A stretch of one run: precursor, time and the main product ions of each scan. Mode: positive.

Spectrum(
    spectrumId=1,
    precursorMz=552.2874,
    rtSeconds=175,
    MZ=np.array([70.0682,155.0722,173.1086,195.0726,211.1462,218.1410,229.1563,296.1491,302.0618,303.1372,342.1432,343.1470,344.1428,403.1861,438.2193,439.1928,449.2210,552.2855]),
    rel=np.array([98,92,107,135,239,110,380,169,123,116,533,104,113,95,126,432,95,999])
)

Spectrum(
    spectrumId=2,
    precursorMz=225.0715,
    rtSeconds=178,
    MZ=np.array([86.1028,120.0404,151.0428,152.0549,153.0418,170.0611,178.0318,179.0602,180.0661,181.0770,196.0885,198.0658,207.0571,208.0618]),
    rel=np.array([36,46,54,54,83,46,101,999,127,111,50,35,319,87])
)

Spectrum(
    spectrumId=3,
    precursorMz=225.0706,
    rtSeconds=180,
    MZ=np.array([152.0457,153.0484,164.9881,178.0411,179.0610,180.0606,181.0724,197.0752,198.0751,207.0575,208.0630]),
    rel=np.array([65,47,33,48,999,92,116,59,38,537,128])
)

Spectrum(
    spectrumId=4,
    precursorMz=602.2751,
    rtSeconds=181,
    MZ=np.array([116.0728,136.0730,166.0870,167.0822,182.0085,215.0923,217.1346,243.0878,245.1263,256.1335,263.1346,340.1346,341.1255,347.1645,360.1919,374.1522,439.1887,454.2564]),
    rel=np.array([74,69,85,175,65,102,999,115,337,95,118,346,113,69,159,90,69,67])
)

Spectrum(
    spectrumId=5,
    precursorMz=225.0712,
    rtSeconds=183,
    MZ=np.array([128.0535,130.0373,152.0462,170.0527,171.0598,179.0607,180.0633,181.0769,196.0833,197.0838,207.0562,212.0646]),
    rel=np.array([51,86,95,48,43,999,128,106,63,60,845,37])
)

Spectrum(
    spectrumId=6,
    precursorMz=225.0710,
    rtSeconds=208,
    MZ=np.array([152.0482,153.0468,179.0607,180.0617,197.0726,207.0557,208.0589]),
    rel=np.array([96,40,999,180,34,356,44])
)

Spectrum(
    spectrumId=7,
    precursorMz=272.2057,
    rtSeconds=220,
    MZ=np.array([116.0448,120.0471,150.9171,159.0690,160.0691,161.0732,172.0681,182.0937,184.0648,186.0959,187.0988,188.0677,198.0833,202.0861,206.9625,230.1140,255.1133,270.1836]),
    rel=np.array([230,176,139,999,182,151,218,170,151,224,127,133,236,151,127,151,176,860])
)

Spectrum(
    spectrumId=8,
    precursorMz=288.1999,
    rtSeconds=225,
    MZ=np.array([93.9069,119.0719,130.0666,147.0667,159.0659,160.0745,172.0791,175.0632,184.0713,185.1517,186.0857,188.0747,198.0929,202.1031,270.1823,271.1891,286.1810,288.1974]),
    rel=np.array([68,83,68,70,182,114,112,163,97,70,120,105,204,58,217,91,289,999])
)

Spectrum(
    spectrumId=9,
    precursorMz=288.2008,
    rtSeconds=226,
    MZ=np.array([130.0365,147.0743,156.0895,159.0654,161.0493,171.0349,172.0774,173.0748,175.0628,176.0695,183.0673,184.0810,186.0622,188.0693,189.0747,199.0807,270.1908,286.1851]),
    rel=np.array([213,219,219,999,245,232,213,245,709,503,471,245,496,786,232,219,960,715])
)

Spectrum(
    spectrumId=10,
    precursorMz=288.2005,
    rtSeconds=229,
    MZ=np.array([158.0573,159.0692,172.0700,175.0633,180.0870,183.0672,184.0737,186.0508,198.0896,200.1071,212.0924,216.1025,224.1209,268.1647,270.1851,271.1371,286.1808,288.1966]),
    rel=np.array([86,205,138,213,83,127,244,75,255,86,163,89,89,80,440,102,515,999])
)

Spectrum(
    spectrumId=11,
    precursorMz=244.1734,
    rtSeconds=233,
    MZ=np.array([142.0551,145.0562,146.0558,155.0799,159.0675,160.0677,172.0750,173.0832,174.0909,175.0637,176.0856,184.0722,185.0860,198.0838,214.1116,242.0911,242.1624,244.1698]),
    rel=np.array([38,36,104,35,420,31,76,35,36,74,29,123,52,42,31,37,100,999])
)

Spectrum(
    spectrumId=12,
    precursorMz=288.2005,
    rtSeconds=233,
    MZ=np.array([159.0656,160.0765,162.0539,166.0621,172.0737,175.0623,176.0624,184.0722,188.0747,189.0748,198.0985,200.0622,212.0926,214.1116,270.1844,271.1956,286.1814,288.1976]),
    rel=np.array([242,103,106,58,134,292,73,55,148,68,88,56,60,68,470,95,295,999])
)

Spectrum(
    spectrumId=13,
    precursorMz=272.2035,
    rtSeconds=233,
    MZ=np.array([101.9528,123.1255,158.0593,159.0690,160.0840,168.0809,172.0798,173.0825,175.0639,178.0488,184.0748,185.0786,186.0848,198.0938,204.0576,227.1272,270.1868,272.2016]),
    rel=np.array([47,61,84,502,47,99,201,44,40,43,278,180,133,65,53,47,575,999])
)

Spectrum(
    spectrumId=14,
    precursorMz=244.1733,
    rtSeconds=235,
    MZ=np.array([95.0463,132.0800,147.0662,154.0731,159.0693,160.0713,172.0750,173.0812,175.0642,180.0867,184.0739,185.0792,186.0561,187.0639,188.0677,213.0677,214.0830,242.1590]),
    rel=np.array([81,60,146,48,999,248,268,177,79,65,351,289,143,134,88,67,55,225])
)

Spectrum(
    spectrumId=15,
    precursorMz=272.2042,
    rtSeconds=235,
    MZ=np.array([128.0460,159.0700,160.0689,168.0711,170.0523,172.0755,173.0783,175.0588,176.0638,184.0764,185.0805,186.0864,187.1249,198.0883,200.0807,216.0927,256.1629,270.1828]),
    rel=np.array([80,804,189,54,65,524,166,54,52,612,470,60,65,127,67,62,80,999])
)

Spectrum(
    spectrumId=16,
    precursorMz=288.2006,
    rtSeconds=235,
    MZ=np.array([146.0554,147.0662,157.0860,159.0653,160.0639,162.0557,172.0764,175.0620,177.0462,183.0668,184.0707,185.0730,186.0545,188.0708,197.0798,200.0991,270.1786,286.1808]),
    rel=np.array([128,133,157,252,148,333,152,690,148,190,262,176,395,138,148,148,148,999])
)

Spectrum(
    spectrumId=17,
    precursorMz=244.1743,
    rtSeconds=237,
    MZ=np.array([130.0662,145.0544,158.0580,159.0677,160.0711,168.0838,172.0758,173.0809,174.0864,184.0757,185.0830,186.0836,187.0962,242.1554]),
    rel=np.array([31,42,41,999,186,49,421,90,36,306,162,61,34,193])
)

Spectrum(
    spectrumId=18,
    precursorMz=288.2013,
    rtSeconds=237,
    MZ=np.array([146.0632,147.0740,159.0679,161.0409,162.0567,172.0795,175.0641,183.0583,184.0784,186.0561,188.0709,189.0737,198.0887,199.9536,200.1024,230.1142,240.1409,286.1775]),
    rel=np.array([121,159,999,128,136,299,626,128,272,268,346,222,346,136,183,183,132,634])
)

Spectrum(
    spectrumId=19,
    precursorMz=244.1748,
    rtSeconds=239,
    MZ=np.array([158.0600,159.0681,160.0706,172.0739,173.0816,184.0755,186.0529]),
    rel=np.array([46,999,184,285,34,45,44])
)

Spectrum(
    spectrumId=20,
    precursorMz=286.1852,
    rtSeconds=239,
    MZ=np.array([146.0555,158.0647,159.0627,162.0562,174.0569,175.0610,183.0710,184.0748,186.0607,196.0701,199.0956,200.1043,212.1035,215.1195,216.0928,217.8954,240.1349,286.1856]),
    rel=np.array([529,259,670,505,212,858,294,758,505,317,476,300,200,235,217,200,253,999])
)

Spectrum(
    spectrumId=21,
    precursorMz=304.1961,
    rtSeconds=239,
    MZ=np.array([155.0716,158.0542,159.0634,160.0637,163.0693,174.0535,176.0688,180.0782,184.0773,185.0817,186.0721,187.0814,196.0701,198.0902,240.1310,284.1719,286.1785,287.1847]),
    rel=np.array([58,88,298,73,56,112,54,71,54,120,56,54,60,133,56,105,999,105])
)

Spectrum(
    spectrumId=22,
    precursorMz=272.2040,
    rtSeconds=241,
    MZ=np.array([130.0702,146.0586,147.0661,159.0693,160.0786,168.0798,172.0778,173.0827,175.0623,184.0729,185.0839,186.0890,188.0723,198.0855,200.1091,202.1006,229.1730,270.1850]),
    rel=np.array([62,64,162,723,60,158,468,150,232,523,376,154,164,92,130,62,96,999])
)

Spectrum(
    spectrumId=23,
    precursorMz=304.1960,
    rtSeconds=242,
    MZ=np.array([130.0696,134.0577,146.0554,157.0860,158.0540,159.0683,175.0696,176.0699,183.0626,184.0771,186.0483,188.0677,198.0832,202.0643,216.1020,226.2244,286.1797,287.1802]),
    rel=np.array([138,76,107,70,86,256,232,97,138,78,83,141,117,78,76,73,999,295])
)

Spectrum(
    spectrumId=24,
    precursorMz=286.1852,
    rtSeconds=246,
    MZ=np.array([144.0445,158.0602,159.0668,160.0801,162.0513,172.0805,174.0551,175.0625,183.0690,184.0771,186.0573,188.0718,198.0922,200.0710,202.0865,226.1225,240.1487,268.1674]),
    rel=np.array([457,480,937,288,344,553,435,858,627,423,999,802,909,429,339,316,378,333])
)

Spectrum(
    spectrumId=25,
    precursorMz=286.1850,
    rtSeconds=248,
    MZ=np.array([146.0604,158.0594,159.0694,160.0731,162.0535,172.0764,175.0605,176.0659,183.0665,184.0730,185.0772,186.0569,188.0673,198.0938,199.0986,212.1083,284.1885,286.1810]),
    rel=np.array([112,135,507,154,96,272,444,95,95,438,235,147,231,438,98,145,114,999])
)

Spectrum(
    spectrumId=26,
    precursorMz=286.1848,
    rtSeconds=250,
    MZ=np.array([147.0746,158.0574,159.0675,160.0734,162.0587,170.0494,172.0758,173.0853,174.0576,175.0636,183.0683,184.0748,185.0806,186.0602,188.0725,198.0939,199.0983,284.2111]),
    rel=np.array([148,155,999,448,179,200,248,141,174,520,243,391,238,591,281,827,288,176])
)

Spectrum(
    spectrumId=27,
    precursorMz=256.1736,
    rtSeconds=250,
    MZ=np.array([130.0667,146.0598,147.0669,159.0731,172.0807,173.0816,174.0531,175.0638,176.0646,184.0759,186.0554,187.0560,188.0686,189.0778,192.0578,200.0715,202.0870,214.0933]),
    rel=np.array([105,252,109,447,346,83,135,297,131,255,999,90,109,109,109,83,259,98])
)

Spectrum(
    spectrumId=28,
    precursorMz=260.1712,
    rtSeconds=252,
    MZ=np.array([146.0604,147.0682,175.0641,176.0675,188.0712,189.0761]),
    rel=np.array([137,258,999,137,231,58])
)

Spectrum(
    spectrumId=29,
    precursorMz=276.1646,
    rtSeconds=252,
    MZ=np.array([100.1143,146.0611,147.0687,159.0690,160.0722,162.0586,172.0810,173.0796,175.0635,176.0627,188.0706,189.0779,202.0867,214.1210,216.0934,259.1408,273.1983,274.1796]),
    rel=np.array([48,45,76,184,53,46,73,45,438,93,217,119,60,46,69,65,129,999])
)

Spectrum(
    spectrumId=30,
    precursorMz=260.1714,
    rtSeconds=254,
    MZ=np.array([146.0602,147.0683,175.0634,176.0672,188.0707,189.0781]),
    rel=np.array([155,315,999,137,274,49])
)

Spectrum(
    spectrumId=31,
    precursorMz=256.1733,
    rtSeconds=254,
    MZ=np.array([147.0664,159.0655,160.0753,172.0782,173.0786,174.0547,175.0654,176.0640,184.0759,185.0749,186.0536,188.0767,189.0704,194.8406,199.0984,201.0818,216.0648,256.1724]),
    rel=np.array([227,438,118,233,87,107,508,90,654,239,999,135,115,104,115,101,90,342])
)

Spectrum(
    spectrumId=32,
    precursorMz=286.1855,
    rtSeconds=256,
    MZ=np.array([132.0461,158.0612,159.0673,162.0567,172.0763,175.0629,176.0727,183.0698,184.0753,185.0800,186.0671,188.0709,198.0913,199.0988,212.1051,226.1217,240.1322,284.2031]),
    rel=np.array([199,225,747,225,309,310,145,416,999,276,138,208,918,149,188,215,204,179])
)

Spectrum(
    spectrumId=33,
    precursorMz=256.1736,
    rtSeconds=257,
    MZ=np.array([110.9800,146.0305,158.0602,159.0705,172.0805,174.0491,175.0594,184.0771,185.0887,186.0551,188.0656,196.0888,202.0870,228.1083,256.1705]),
    rel=np.array([105,109,109,588,401,153,394,636,116,999,126,71,68,88,445])
)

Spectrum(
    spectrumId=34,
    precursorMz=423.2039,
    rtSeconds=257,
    MZ=np.array([85.9138,187.9811,192.9774,228.1180,235.0040,239.0467,254.0873,274.9925,275.9869,289.0091,290.0104,301.0103,307.0206,331.9907,332.9785,333.9845,335.9860]),
    rel=np.array([347,221,210,221,200,200,242,253,294,999,347,273,758,253,273,253,273])
)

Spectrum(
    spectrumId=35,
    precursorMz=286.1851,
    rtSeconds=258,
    MZ=np.array([146.0616,156.0765,158.0611,159.0674,162.0551,172.0731,173.0808,175.0622,183.0681,184.0744,185.0835,186.0630,188.0655,198.0911,199.0928,212.1050,240.1354,284.2021]),
    rel=np.array([179,146,328,542,259,498,152,438,475,685,275,309,154,999,277,213,299,179])
)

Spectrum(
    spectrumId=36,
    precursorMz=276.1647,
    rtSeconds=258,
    MZ=np.array([117.0567,146.0638,147.0679,159.0688,160.0712,161.0414,162.0578,172.0778,173.0815,174.0746,175.0620,176.0670,186.0915,188.0742,189.0747,202.0862,273.2019,274.1818]),
    rel=np.array([30,68,113,138,37,30,39,104,33,43,958,83,104,169,61,186,94,999])
)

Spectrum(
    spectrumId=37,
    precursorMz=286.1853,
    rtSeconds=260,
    MZ=np.array([146.0627,156.0772,158.0623,159.0684,160.0773,162.0552,172.0734,175.0631,176.0707,183.0723,184.0752,185.0804,186.0665,188.0694,198.0908,199.0997,212.1064,284.1986]),
    rel=np.array([163,124,207,999,214,234,420,562,142,260,585,251,210,336,818,319,251,179])
)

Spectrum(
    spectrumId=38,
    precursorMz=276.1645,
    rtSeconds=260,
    MZ=np.array([130.0667,146.0595,147.0682,159.0658,160.0744,161.0719,162.0619,172.0704,173.0792,174.0540,175.0620,176.0666,186.0846,188.0672,189.0767,202.0868,273.2080,274.1852]),
    rel=np.array([38,124,117,254,118,37,35,43,42,44,648,107,54,158,84,75,266,999])
)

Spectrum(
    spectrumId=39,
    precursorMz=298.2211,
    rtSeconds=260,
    MZ=np.array([108.0852,146.0598,159.0685,172.0776,173.0816,175.0596,186.0962,196.0798,198.0841,199.0991,200.1166,202.0779,208.1112,210.1019,212.0836,214.1213,296.2011,298.2172]),
    rel=np.array([52,71,366,319,259,89,55,55,107,55,65,65,76,55,86,58,180,999])
)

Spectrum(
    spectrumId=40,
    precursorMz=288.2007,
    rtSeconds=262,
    MZ=np.array([146.0622,158.0608,159.0677,160.0721,162.0572,172.0755,174.0537,175.0639,183.0696,184.0758,185.0836,186.0823,188.0697,198.0932,199.0962,200.0995,286.1814,288.1979]),
    rel=np.array([32,80,397,61,78,91,36,158,64,124,53,139,70,146,39,32,368,999])
)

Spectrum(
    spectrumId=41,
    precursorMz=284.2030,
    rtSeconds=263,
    MZ=np.array([158.0622,159.0698,160.0761,162.0544,172.0763,174.0549,175.0644,176.0717,183.0668,184.0768,185.0842,186.0585,188.0714,198.0920,212.1061,226.1240,240.1420,284.2004]),
    rel=np.array([461,831,177,242,233,144,347,177,274,720,226,491,160,999,214,173,249,391])
)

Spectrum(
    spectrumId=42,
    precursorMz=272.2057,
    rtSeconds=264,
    MZ=np.array([159.0679,160.0722,168.0803,172.0754,173.0813,175.0635,184.0755,185.0815,186.0900,198.0899,200.1068,270.1860]),
    rel=np.array([806,148,108,498,85,48,824,404,207,108,32,999])
)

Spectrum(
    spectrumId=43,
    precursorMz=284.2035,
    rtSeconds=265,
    MZ=np.array([130.0664,146.0591,158.0608,159.0667,160.0721,162.0521,172.0775,175.0631,176.0727,183.0680,184.0748,185.0822,186.0611,188.0732,198.0914,199.0976,212.1010,240.1398]),
    rel=np.array([72,136,246,508,120,127,101,177,72,86,605,114,150,132,999,156,82,84])
)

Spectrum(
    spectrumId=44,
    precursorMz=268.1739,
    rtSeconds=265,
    MZ=np.array([159.0686,168.0789,172.0758,184.0757,185.0833,186.0881,198.0927]),
    rel=np.array([327,146,230,999,420,78,128])
)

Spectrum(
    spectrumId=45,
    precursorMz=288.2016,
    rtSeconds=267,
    MZ=np.array([144.0448,158.0596,159.0684,160.0720,162.0555,172.0748,175.0623,183.0659,184.0749,185.0821,186.0828,188.0705,198.0918,199.0931,212.1081,226.1204,240.1358,286.1798]),
    rel=np.array([68,163,918,174,224,362,338,139,346,198,235,132,487,83,134,76,81,999])
)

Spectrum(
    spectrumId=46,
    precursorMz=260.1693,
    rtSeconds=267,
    MZ=np.array([119.0508,144.0751,146.0623,147.0700,148.0652,161.0466,174.0570,175.0639,176.0656,186.0563,187.0643,188.0732,189.0807,201.1000,202.0885,210.9614,216.0930,258.1463]),
    rel=np.array([56,60,125,268,103,52,116,999,213,417,58,143,70,69,69,66,55,329])
)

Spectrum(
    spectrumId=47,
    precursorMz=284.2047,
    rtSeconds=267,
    MZ=np.array([146.0602,154.0666,158.0605,159.0687,162.0560,172.0746,174.0558,175.0653,183.0702,184.0750,185.0822,186.0569,188.0729,198.0901,199.0984,212.1065,226.1245,240.1392]),
    rel=np.array([183,70,272,457,154,216,152,253,277,582,382,238,106,999,166,92,78,213])
)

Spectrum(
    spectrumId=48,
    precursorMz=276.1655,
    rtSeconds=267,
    MZ=np.array([146.0586,147.0668,159.0655,160.0738,172.0757,175.0631,176.0629,188.0667,273.2011,274.1812]),
    rel=np.array([44,74,55,37,34,247,87,83,150,999])
)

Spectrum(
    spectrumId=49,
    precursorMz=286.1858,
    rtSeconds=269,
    MZ=np.array([146.0601,158.0604,159.0682,160.0747,162.0560,172.0753,174.0565,175.0624,176.0693,183.0695,184.0752,185.0812,188.0709,198.0912,199.0958,212.1070,226.1232,286.1826]),
    rel=np.array([81,180,510,110,178,244,74,265,70,216,396,144,109,630,101,69,59,999])
)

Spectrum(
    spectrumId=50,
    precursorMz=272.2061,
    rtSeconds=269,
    MZ=np.array([130.0655,158.0586,159.0690,160.0720,168.0799,172.0765,173.0807,175.0633,184.0767,185.0833,186.0901,188.0681,198.0930,270.1862,272.2026]),
    rel=np.array([15,22,348,88,31,224,39,71,271,183,51,21,24,440,999])
)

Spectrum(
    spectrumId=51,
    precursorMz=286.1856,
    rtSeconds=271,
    MZ=np.array([146.0596,147.0687,158.0597,159.0678,160.0754,162.0534,172.0751,174.0521,175.0624,183.0673,184.0755,185.0796,188.0686,198.0916,199.0959,212.1041,240.1405,284.1987]),
    rel=np.array([121,108,225,999,92,276,448,136,496,227,653,220,208,857,171,170,129,146])
)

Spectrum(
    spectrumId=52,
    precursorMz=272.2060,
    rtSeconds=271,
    MZ=np.array([159.0685,160.0723,168.0810,172.0748,173.0807,175.0629,184.0764,185.0824,186.0884,198.0880,270.1857]),
    rel=np.array([701,106,154,324,84,90,719,411,163,43,999])
)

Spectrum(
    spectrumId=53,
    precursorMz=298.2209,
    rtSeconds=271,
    MZ=np.array([120.0476,131.0424,158.0627,159.0682,160.0744,162.0540,171.0685,172.0747,173.0841,175.0538,176.0645,184.0734,186.0983,188.0684,198.0938,199.0989,256.1843,296.2004]),
    rel=np.array([96,87,148,880,217,98,93,999,585,142,110,281,139,174,252,278,116,408])
)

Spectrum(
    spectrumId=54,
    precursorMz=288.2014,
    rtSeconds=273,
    MZ=np.array([146.0590,147.0650,158.0653,159.0691,160.0696,162.0551,172.0726,173.0790,174.0521,175.0633,176.0668,184.0761,186.0795,187.0895,188.0708,198.0914,270.1810,286.1803]),
    rel=np.array([120,117,83,590,94,230,182,78,72,999,103,76,152,75,359,141,90,592])
)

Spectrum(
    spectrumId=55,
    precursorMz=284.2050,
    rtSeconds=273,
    MZ=np.array([146.0587,158.0591,159.0677,160.0763,162.0532,172.0767,173.0819,174.0598,175.0629,184.0739,185.0841,186.0551,198.0933,200.0977,212.1049,213.1030,226.1297,284.2028]),
    rel=np.array([85,73,708,213,82,277,190,185,183,343,193,611,365,123,123,96,84,999])
)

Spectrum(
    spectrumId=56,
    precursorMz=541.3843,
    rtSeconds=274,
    MZ=np.array([159.0660,270.1859,271.1856,272.2013,273.2021]),
    rel=np.array([36,897,145,999,154])
)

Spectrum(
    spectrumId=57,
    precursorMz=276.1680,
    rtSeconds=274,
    MZ=np.array([146.0638,147.0704,159.0673,160.0692,161.0754,172.0736,173.0825,174.0786,175.0624,176.0692,188.0727,189.0751,202.0929,273.2053,274.1972]),
    rel=np.array([43,41,116,213,106,36,175,38,303,53,42,39,31,999,553])
)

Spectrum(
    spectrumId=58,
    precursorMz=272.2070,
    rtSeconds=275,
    MZ=np.array([130.0663,159.0689,160.0722,168.0799,172.0769,173.0802,184.0765,185.0829,186.0891,270.1864,272.2030]),
    rel=np.array([14,386,57,21,247,51,169,100,49,174,999])
)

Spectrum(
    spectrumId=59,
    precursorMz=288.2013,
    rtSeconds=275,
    MZ=np.array([144.0470,146.0591,147.0706,158.0611,159.0689,160.0711,162.0565,172.0749,173.0804,175.0628,176.0665,186.0856,187.0862,188.0703,214.1266,270.1878,286.1833,288.1974]),
    rel=np.array([16,25,14,22,244,27,46,50,16,126,28,77,14,59,16,16,82,999])
)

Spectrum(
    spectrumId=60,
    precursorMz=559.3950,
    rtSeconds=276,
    MZ=np.array([159.0685,211.1287,243.0644,268.7447,270.1868,271.1818,272.2038,273.2022,274.2005,286.1916,288.1948,289.2021,298.2014,314.2117]),
    rel=np.array([120,47,42,33,350,290,999,332,54,42,684,120,116,56])
)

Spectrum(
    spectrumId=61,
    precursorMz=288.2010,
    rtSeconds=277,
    MZ=np.array([144.0433,146.0601,147.0666,158.0610,159.0692,160.0719,162.0558,172.0763,173.0813,175.0643,176.0691,186.0863,187.0927,188.0717,200.1063,214.1218,286.1817,288.1974]),
    rel=np.array([14,23,30,46,285,31,80,72,31,145,28,82,14,56,14,17,62,999])
)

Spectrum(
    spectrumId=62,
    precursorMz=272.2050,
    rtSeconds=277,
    MZ=np.array([146.0676,147.0694,158.0611,159.0683,160.0739,161.0819,168.0790,172.0756,173.0813,174.0850,175.0619,184.0761,185.0823,186.0846,187.0625,200.1009,203.0939,270.1871]),
    rel=np.array([58,91,59,999,114,53,118,619,114,66,271,561,344,231,70,79,41,830])
)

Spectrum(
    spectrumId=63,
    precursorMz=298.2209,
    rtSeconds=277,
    MZ=np.array([146.0629,158.0622,159.0689,160.0707,172.0764,173.0794,183.0672,184.0757,186.0908,196.0832,198.0921,210.0909,224.1064,296.2011,298.2176]),
    rel=np.array([24,32,566,163,763,121,45,40,65,29,64,74,25,88,999])
)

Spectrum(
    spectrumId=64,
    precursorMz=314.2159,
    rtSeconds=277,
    MZ=np.array([146.0586,158.0594,159.0706,160.0757,172.0754,173.0834,175.0661,184.0732,185.0815,188.0749,196.0722,198.0900,207.0299,210.0914,217.0972,225.0466,312.2235,314.2112]),
    rel=np.array([125,187,559,196,391,170,123,330,162,132,112,230,156,122,103,159,125,999])
)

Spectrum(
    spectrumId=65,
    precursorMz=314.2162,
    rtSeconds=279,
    MZ=np.array([158.0597,159.0692,160.0747,162.0549,172.0747,173.0753,174.0550,175.0638,184.0762,185.0830,188.0667,198.0903,200.1042,202.0948,216.1005,225.0389,296.1991,314.2117]),
    rel=np.array([106,210,80,140,274,53,105,130,134,81,104,82,62,60,86,73,136,999])
)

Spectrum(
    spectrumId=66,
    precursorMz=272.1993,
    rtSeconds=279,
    MZ=np.array([130.0813,146.0594,156.0740,159.0682,160.0724,168.0843,172.0755,173.0836,175.0640,176.0647,184.0773,185.0802,186.0559,188.0725,200.1077,229.1783,270.1821,272.1968]),
    rel=np.array([31,78,31,328,70,46,157,59,115,32,242,145,233,33,38,33,376,999])
)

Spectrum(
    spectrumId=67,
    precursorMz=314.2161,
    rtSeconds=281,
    MZ=np.array([146.0611,158.0604,159.0671,160.0722,162.0542,172.0737,173.0802,174.0531,175.0616,176.0683,184.0725,185.0835,197.0786,198.0889,199.1020,216.1040,296.2046,314.2127]),
    rel=np.array([109,145,768,121,260,346,89,103,291,89,250,110,97,100,139,123,104,999])
)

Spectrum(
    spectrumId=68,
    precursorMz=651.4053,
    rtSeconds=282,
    MZ=np.array([107.0870,111.0472,117.0568,129.0531,135.1171,153.1255,154.0580,171.1396,172.1431,183.0677,189.1485,239.0942,268.2698,293.1181,337.2140,341.2614,351.0827,550.1217]),
    rel=np.array([87,81,87,173,170,999,79,467,144,97,97,97,84,170,84,139,100,84])
)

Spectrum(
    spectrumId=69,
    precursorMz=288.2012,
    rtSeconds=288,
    MZ=np.array([146.0600,147.0689,174.0545,175.0639,176.0667,186.0553,188.0713,189.0768,202.0870,286.1827,288.1974]),
    rel=np.array([33,64,14,267,40,72,93,28,16,112,999])
)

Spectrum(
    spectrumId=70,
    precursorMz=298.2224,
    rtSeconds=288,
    MZ=np.array([145.0552,158.0581,159.0688,160.0749,172.0762,173.0808,174.0850,177.0391,184.0779,185.0818,186.0896,198.0908,199.0983,212.1060,296.2005,298.2181]),
    rel=np.array([12,14,266,43,296,75,9,11,28,31,20,24,17,9,38,999])
)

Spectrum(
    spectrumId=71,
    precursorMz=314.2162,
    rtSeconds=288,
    MZ=np.array([130.0686,146.0594,158.0597,159.0678,160.0711,162.0567,172.0766,173.0790,174.0564,175.0637,176.0659,183.0680,184.0756,188.0734,198.0909,202.0862,216.1031,314.2122]),
    rel=np.array([48,80,60,263,108,73,175,69,67,167,55,73,128,112,79,88,52,999])
)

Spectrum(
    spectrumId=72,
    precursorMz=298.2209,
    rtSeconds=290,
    MZ=np.array([158.0612,159.0700,160.0724,172.0759,173.0825,174.0658,175.0636,176.0733,184.0790,185.0835,186.0861,196.0773,197.0810,198.0916,210.0930,211.0972,225.1166,296.2013]),
    rel=np.array([208,935,186,999,258,121,134,136,545,228,248,177,254,284,477,211,171,845])
)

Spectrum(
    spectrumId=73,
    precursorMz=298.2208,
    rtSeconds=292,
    MZ=np.array([144.1026,146.0585,158.0630,159.0685,160.0724,161.1388,168.0789,172.0783,173.0843,175.0630,183.0711,184.0744,185.0844,186.0891,198.0918,210.0981,296.2034,298.2163]),
    rel=np.array([25,54,62,305,75,29,58,295,76,56,35,129,123,83,54,40,135,999])
)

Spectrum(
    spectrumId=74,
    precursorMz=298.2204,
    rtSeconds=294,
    MZ=np.array([130.0629,159.0690,160.0763,168.0825,170.0617,172.0765,175.0616,183.0680,184.0758,185.0813,186.0887,189.0842,199.0904,200.1170,212.1026,248.7919,296.2039,298.2170]),
    rel=np.array([22,242,34,19,20,241,37,56,303,197,103,20,31,43,34,22,72,999])
)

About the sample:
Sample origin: Pseudomonas aeruginosa
Mass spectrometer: microTOF LC
Preparation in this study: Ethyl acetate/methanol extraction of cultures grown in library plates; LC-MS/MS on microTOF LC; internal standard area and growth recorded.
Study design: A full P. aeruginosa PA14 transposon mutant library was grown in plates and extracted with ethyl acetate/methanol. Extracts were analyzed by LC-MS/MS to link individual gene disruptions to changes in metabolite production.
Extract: ethyl acetate/methanol
Genotype: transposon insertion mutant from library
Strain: PA14
Data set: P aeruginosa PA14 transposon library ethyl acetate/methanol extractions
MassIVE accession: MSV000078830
